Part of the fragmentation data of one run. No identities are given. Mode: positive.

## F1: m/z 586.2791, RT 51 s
strong (>30%): 195.0353 586.2827
medium (5-30%): 116.9669 392.2553
weak (<5%): 134.9792 152.9869 159.0132 308.1966 374.2449 419.9783

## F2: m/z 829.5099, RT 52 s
strong (>30%): 392.2530
medium (5-30%): 374.2404 409.2802 812.4913
weak (<5%): 308.1961 414.2334 415.2440 421.2449 438.2659 438.2875 438.3176

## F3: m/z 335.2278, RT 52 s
strong (>30%): 59.0630 256.9706
medium (5-30%): 116.9631 119.0869 195.0373 226.0686 275.2056 284.0443
weak (<5%): 93.0779 98.9745 99.0447 125.1001 147.0421 149.0176 214.9485 216.9509 226.0452 275.0067 317.1597 318.1746

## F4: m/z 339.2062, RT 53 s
strong (>30%): 59.0630 339.2045
medium (5-30%): 98.9764 158.9972 177.0069 219.0171 256.9601 278.9604
weak (<5%): 119.0835 143.0858 157.0780 159.0311 196.9711 219.0534 237.0297 237.0865 279.0357 279.1497 281.1538 321.1761 321.2503 322.1861

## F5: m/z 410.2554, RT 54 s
strong (>30%): 393.2568
medium (5-30%): 308.1965 309.1992 375.2468 393.2098
weak (<5%): 57.0722 111.0809 119.0854 139.0741 149.0233 195.1366 207.1116 208.1157 224.1384 225.1422 291.1901 392.2550

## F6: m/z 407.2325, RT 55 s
strong (>30%): 59.0625 407.2318
medium (5-30%): 347.0267 390.2711
weak (<5%): 195.0346 221.1140 246.1307 286.9778 287.1249 298.0895 309.2052 317.1552 333.1376 346.0264 347.0030 347.1332 347.1562 376.2556 389.2237 389.2559 390.2244 390.2425

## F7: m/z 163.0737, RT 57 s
strong (>30%): 77.0401 105.0347 163.0776
medium (5-30%): 51.0250
weak (<5%): 50.0212 62.9282 75.9442 79.0513 79.0707 84.9964 89.0592 91.0621 103.9562 147.0985

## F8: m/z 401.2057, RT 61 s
strong (>30%): 59.0625
medium (5-30%): 296.9535
weak (<5%): 120.0880 133.0885 169.0991 214.9514 260.9608 319.1192 340.9648 384.2124

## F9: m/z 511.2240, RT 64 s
strong (>30%): 393.1468 511.2239
medium (5-30%): 119.0867 215.0483 315.1021 390.9724 433.1772
weak (<5%): 91.0617 101.0600 175.0157 175.0269 195.0337 232.9865 275.0658 333.1294 408.9878 433.2093 449.1409 450.9958 451.0084

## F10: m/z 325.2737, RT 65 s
strong (>30%): 59.0622 325.2764
medium (5-30%): 95.0845 137.1272 180.1742 181.1663 208.1694 226.1828 265.1489 283.1618 307.2608
weak (<5%): 57.0740 81.0706 97.1036 123.0758 123.1180 139.0742 208.1790 307.2263 308.1299 308.2278 308.2551

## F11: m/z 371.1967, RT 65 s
strong (>30%): 59.0624 371.1915
medium (5-30%): 116.9681 195.0321 268.2640 329.0025
weak (<5%): 123.0792 129.0508 216.1147 223.0989 232.9797 250.9978 261.2151 268.9550 289.1550 292.9967 310.9955 325.2737 336.2550 353.2740 354.2322 354.3080

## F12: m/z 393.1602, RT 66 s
strong (>30%): 376.2593 393.1595
medium (5-30%): 275.0840 302.1870
weak (<5%): 59.0620 91.0543 119.0836 209.1278 218.1285 257.0750 275.1849 292.2001 293.1874 358.2500 375.0675 375.1498 375.2517

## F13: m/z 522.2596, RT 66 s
strong (>30%): 479.2173 505.2179 522.2637
medium (5-30%): 105.0689 185.0776 195.0358 265.1174 399.2551 461.2017 504.2417 505.2493
weak (<5%): 105.0813 119.0490 184.0690 383.1398

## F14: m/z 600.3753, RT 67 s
strong (>30%): 542.3235
medium (5-30%): 184.0734 477.1714 524.3146 600.3801
weak (<5%): 104.1070 321.2421 415.2564 478.1805 479.1797 538.2219

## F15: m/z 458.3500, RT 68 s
strong (>30%): 123.0745 338.2104 458.3544
medium (5-30%): 59.0628 107.0847 119.0800 121.0633 191.1831 211.1361 311.1465 337.1918 356.2231 386.7344 390.2490 405.3344 423.3747 424.2395 441.2390 441.2872 441.3350 441.3554 449.8175

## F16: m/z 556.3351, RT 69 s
strong (>30%): 184.0730 556.3381
medium (5-30%): 104.1072 497.2098 520.3363 539.2164
weak (<5%): 125.0017 185.0761 290.1658 362.3216 380.1543 390.2477 484.2537 496.2168 511.2177 514.2104 521.3516 522.3229 532.2574 538.3046 538.3429 539.2385

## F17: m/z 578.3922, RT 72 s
strong (>30%): 184.0730 520.3386
medium (5-30%): 578.3908
weak (<5%): 502.3278

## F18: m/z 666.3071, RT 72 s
strong (>30%): 606.2831 666.3049
medium (5-30%): 367.1947 503.1874 550.2581
weak (<5%): 104.1075 282.0411 296.0538 423.2216 487.1815 491.1911 505.2190 526.2939 526.3375 547.2088 606.6711 664.1754

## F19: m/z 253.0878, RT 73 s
strong (>30%): 59.0633 116.9679 195.0364
medium (5-30%): 134.9786 253.0901
weak (<5%): 88.9375 114.9502 152.9877 236.1723

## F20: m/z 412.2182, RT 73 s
strong (>30%): 355.1500 412.2202
medium (5-30%): 356.1568
weak (<5%): 150.0253 217.0182 222.1250 240.1001 271.0897 274.9409 298.0746 311.0090 313.1020 313.1569 313.1637 340.1338 352.0361 369.2137 395.1664

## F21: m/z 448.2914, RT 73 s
strong (>30%): 390.2393 448.2954
medium (5-30%): 59.0630 306.1808
weak (<5%): 57.0714 81.0680 85.0317 121.1026 195.0396 196.0382 196.0471 222.1198 253.0849

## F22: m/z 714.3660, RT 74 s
strong (>30%): 520.3387
medium (5-30%): 184.0730 714.3665
weak (<5%): 104.1075 502.3276

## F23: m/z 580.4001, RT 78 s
strong (>30%): 522.3450
medium (5-30%): 184.0730 521.3412 550.3008 580.3964
weak (<5%): 104.1077 185.0761 186.0781 503.3363 504.3327 520.3401

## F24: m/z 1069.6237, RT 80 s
strong (>30%): 544.3383 1069.6211
medium (5-30%): 568.3390
weak (<5%): 184.0735 520.3412 526.3314 542.3174 543.3231 550.3441 1039.6606

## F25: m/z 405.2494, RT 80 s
strong (>30%): 303.1810 375.2493 405.2490
medium (5-30%): 57.0723 291.1945 321.1941
weak (<5%): 135.0650 175.0899 207.1348 219.1270 220.1061 234.1242 237.1330 259.1410 274.1641 274.1821 276.1676 318.1772 331.1798 375.8275

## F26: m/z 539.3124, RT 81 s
strong (>30%): 539.3118
medium (5-30%): 104.1074 455.1866 502.3269 509.7751
weak (<5%): 86.0984 162.9458 184.0725 240.0997 319.1962 337.2017 337.2719 371.1784 439.1949 443.1895 443.2551 473.1940 499.2176 500.7694 502.2612 520.3403 537.5795

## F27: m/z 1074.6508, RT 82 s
strong (>30%): 1074.6505
medium (5-30%): 520.3411 521.3412 542.3193 544.3356 1039.6675 1061.6442 1062.6572 1063.6677
weak (<5%): 184.0717 483.2495 543.3186 545.3464 546.3480 548.2656 549.2718 558.2885 566.3261 567.3199 568.3359 1013.4827 1064.6498

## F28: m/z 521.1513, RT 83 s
strong (>30%): 184.0734
medium (5-30%): 86.0982 104.1081 125.0002 185.0760 502.3280 503.3317
weak (<5%): 60.0834 105.1114 166.0632 258.1105 337.2742 338.2774 443.2563 518.6682

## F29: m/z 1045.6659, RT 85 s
strong (>30%): 520.3381 544.3381
weak (<5%): 184.0716 502.3291 526.3447 542.3182 543.3223 568.3339

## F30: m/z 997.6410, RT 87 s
strong (>30%): 496.3382 520.3359
medium (5-30%): 184.0728
weak (<5%): 478.3259 502.3268 518.3143 519.3201 675.3675

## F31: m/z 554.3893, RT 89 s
strong (>30%): 184.0734 496.3399
medium (5-30%): 554.3930
weak (<5%): 125.0000 478.3310

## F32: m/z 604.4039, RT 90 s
strong (>30%): 546.3546
medium (5-30%): 184.0732 528.3444 604.4066
weak (<5%): 104.1079

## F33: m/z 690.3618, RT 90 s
strong (>30%): 184.0732 496.3396
medium (5-30%): 690.3676
weak (<5%): 217.0188 218.0202 411.0497 412.0524 478.3293 551.3118 630.1899

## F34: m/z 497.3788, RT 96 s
strong (>30%): 104.1077 184.0728 185.0756 479.3315
medium (5-30%): 86.0977 105.1108 124.9998 314.2763 495.7488
weak (<5%): 60.0833 87.1006 126.0033 166.0618 167.0656 258.1095 259.1131 313.2727 420.2579 478.3310

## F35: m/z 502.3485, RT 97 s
strong (>30%): 443.2722 502.3453
medium (5-30%): 104.1063 361.2746 399.2451
weak (<5%): 86.0960 133.0830 161.0170 161.1330 165.0899 184.0729 263.2456 291.2358 313.2737 330.2701 359.2077 375.2743 425.2569 484.2739 485.3260 485.3427 485.3621

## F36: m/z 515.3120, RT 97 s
strong (>30%): 515.3118
medium (5-30%): 104.1069 478.3269 485.7764
weak (<5%): 86.0982 162.9462 184.0725 192.9557 236.9833 240.0988 260.9301 313.2742 316.9526 419.1887 419.2542 431.1900 449.1883 475.2164 476.7668 478.2559 496.3290 513.6641

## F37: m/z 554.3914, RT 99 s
strong (>30%): 496.3379
medium (5-30%): 184.0728 478.3276 554.3921
weak (<5%): 104.1073 313.2735 494.7507

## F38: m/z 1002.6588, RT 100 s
strong (>30%): 991.6683 1002.6552
medium (5-30%): 496.3396 518.3193 674.3080
weak (<5%): 104.1084 184.0715 459.2456 478.3341 510.3525 522.3513 599.4351 616.1694 754.9909 999.4305

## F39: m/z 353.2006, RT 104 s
strong (>30%): 293.1769
medium (5-30%): 261.2195 311.1894 353.1991
weak (<5%): 95.0852 121.1011 145.1003 149.1334 159.1174 173.1320 232.9790 243.2115 250.9923 279.2291 293.0023 311.0192 312.1502 335.2550 335.2983

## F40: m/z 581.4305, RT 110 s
strong (>30%): 523.3587
medium (5-30%): 184.0733 505.3479 522.3546
weak (<5%): 104.1074 185.0766

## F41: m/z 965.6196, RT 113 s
strong (>30%): 965.6160
medium (5-30%): 685.4718 905.4890 905.6215
weak (<5%): 59.0634 485.2635 518.3245 533.2786 533.3421 544.3463 545.3412 660.3038 684.4173 685.2372 685.3665 685.3979 685.5162 813.3898 905.4020 905.6578 945.6691 947.3408

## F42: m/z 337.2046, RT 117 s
strong (>30%): 319.1936
medium (5-30%): 59.0620 156.9784 170.9946 185.0106 199.0253 211.0280 239.0535 279.0930 320.2968 335.1499 337.2008
weak (<5%): 112.9913 122.9736 151.0056 153.0215 182.9917 201.0461 217.0170 225.0396 267.0926 318.1821

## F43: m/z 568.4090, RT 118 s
strong (>30%): 510.3530
medium (5-30%): 184.0728 492.3423 568.4058
weak (<5%): 104.1073

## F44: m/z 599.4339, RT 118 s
strong (>30%): 319.1935 599.4312
medium (5-30%): 337.2027
weak (<5%): 529.3290

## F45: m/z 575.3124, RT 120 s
strong (>30%): 575.3141
medium (5-30%): 59.0619
weak (<5%): 195.0354 325.0427 335.2859 539.1874

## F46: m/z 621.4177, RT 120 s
strong (>30%): 621.4130
medium (5-30%): 341.1864
weak (<5%): 59.0622 184.0680 217.0156 293.1966 319.1947 337.1996 487.1993 487.2258 501.1697 522.3536 561.1989 563.2502

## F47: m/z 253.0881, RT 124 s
strong (>30%): 59.0623 116.9677 195.0358
medium (5-30%): 134.9781 253.0894
weak (<5%): 88.9368 92.9331 114.9512 152.9887

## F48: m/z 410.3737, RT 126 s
strong (>30%): 59.0626 410.3739
medium (5-30%): 149.0227
weak (<5%): 71.0864 113.1333 115.0764 166.1014 167.0320 261.1496 279.1568 293.2198 335.2937 336.2596 352.3164 369.2123 374.3022 375.2584 393.2297 393.2562 393.3027

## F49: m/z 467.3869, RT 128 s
strong (>30%): 59.0631 195.0343 369.1996 449.3991
medium (5-30%): 121.0987 174.0983 195.1275 195.1398 196.1442 215.0438 217.0217 285.0473 345.2016 352.3204 404.3609 407.2607 409.2108 432.3607 432.3914 449.3542 450.2671 450.3743

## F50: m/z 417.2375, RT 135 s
strong (>30%): 417.2375
medium (5-30%): 295.1995 296.1983 297.1866 297.2023 297.2187 313.2056 375.2550
weak (<5%): 59.0592 297.2345 307.3462 314.2179 357.2519

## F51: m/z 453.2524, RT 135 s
strong (>30%): 319.1939 453.2513
medium (5-30%): 337.2034 393.2291
weak (<5%): 217.0166 239.1494 259.0641 303.1937 317.1736 393.1281 393.2634

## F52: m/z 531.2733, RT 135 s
strong (>30%): 119.0840 341.3066 342.3055 472.3129 531.2706
medium (5-30%): 131.0056 274.2727 347.3089 348.3145 397.1904 411.1680 471.0532 471.2925 471.3104 471.3365 529.6857
weak (<5%): 85.1001 116.9659 133.0628 279.1232 285.2826 491.2518

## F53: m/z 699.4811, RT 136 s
strong (>30%): 345.2088 699.4861
medium (5-30%): 319.1919 369.2045 393.2318 441.9837 546.3578
weak (<5%): 59.0609 153.0210 313.1993 337.2074 363.2134 551.4164 579.5398 601.5278 637.4696 639.4042 657.1714 660.2919 682.4976

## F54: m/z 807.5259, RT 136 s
strong (>30%): 319.1932 393.2297 453.2509 807.5272
medium (5-30%): 337.2029 747.4354 747.5007
weak (<5%): 295.1935 490.2283 551.2172 551.4349 655.4544 747.4619

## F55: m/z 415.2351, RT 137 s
strong (>30%): 295.1932 313.2050
medium (5-30%): 355.2148 373.2257
weak (<5%): 98.9766 217.0143 295.2310 296.1944 303.0872 331.2150 355.2561 373.2620

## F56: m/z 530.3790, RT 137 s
strong (>30%): 471.3029 530.3779
medium (5-30%): 341.3015
weak (<5%): 86.0954 104.1078 131.0098 161.0184 274.2726 285.2817 291.2842 347.3142 427.2762 489.2314 528.6668 528.7001

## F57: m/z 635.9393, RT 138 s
strong (>30%): 458.8006
medium (5-30%): 240.0977 319.1951 506.3600 635.9420
weak (<5%): 184.0763 323.2252 337.1996 393.2289 449.7943 455.1912 459.2166 459.2993 477.7697 502.3316 507.3577

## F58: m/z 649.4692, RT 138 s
strong (>30%): 319.1936 649.4707
medium (5-30%): 337.2050 393.2303
weak (<5%): 313.2049 363.2247 375.2251 647.3921

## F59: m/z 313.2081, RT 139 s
strong (>30%): 295.1928 313.2077
medium (5-30%): 91.0561 149.0228 205.0878 295.2100
weak (<5%): 59.0647 131.0838 170.9994

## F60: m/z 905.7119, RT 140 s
strong (>30%): 649.4705
medium (5-30%): 319.1934 393.2280 546.3557 845.6191
weak (<5%): 104.1076 337.2071 524.3568 524.3741 524.3986 525.3787 547.3542 548.3395 548.3594 549.3682 550.8285 551.3289 649.3931 785.4146 845.4859 845.5475 863.6635

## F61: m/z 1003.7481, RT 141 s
strong (>30%): 649.4700 1003.7351
medium (5-30%): 319.2106 393.2299 524.3674 525.3739 546.3470 546.3704 547.3427 569.7953 747.3978 747.4420 747.4766 943.6369 943.6711
weak (<5%): 319.1923 570.3035 673.3907 805.5435 826.0124 826.5134 943.5563

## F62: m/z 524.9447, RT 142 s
strong (>30%): 184.0733 506.3609
medium (5-30%): 86.0977 104.1079 125.0000 341.3055
weak (<5%): 60.0831 71.0745 166.0627 185.0759 258.1101 447.2868 507.3643 522.6920

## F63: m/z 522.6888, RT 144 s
strong (>30%): 184.0730
medium (5-30%): 104.1081 124.9982 339.2809 504.3414 506.3649
weak (<5%): 86.0957 86.1008 186.0771 341.3083 387.2304 487.3852 504.3792 505.4193

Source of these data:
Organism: Mus musculus
This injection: genotype: db/db diabetic; method: positive ion mode; material: Plasma; health: diabetic
Project: Metabolomics Workbench ST000667 - GNPS - Diabetic Microvascular Plasma/Tissue Comparison
Tags: Metabolomics Workbench, ST000667, MS analysis
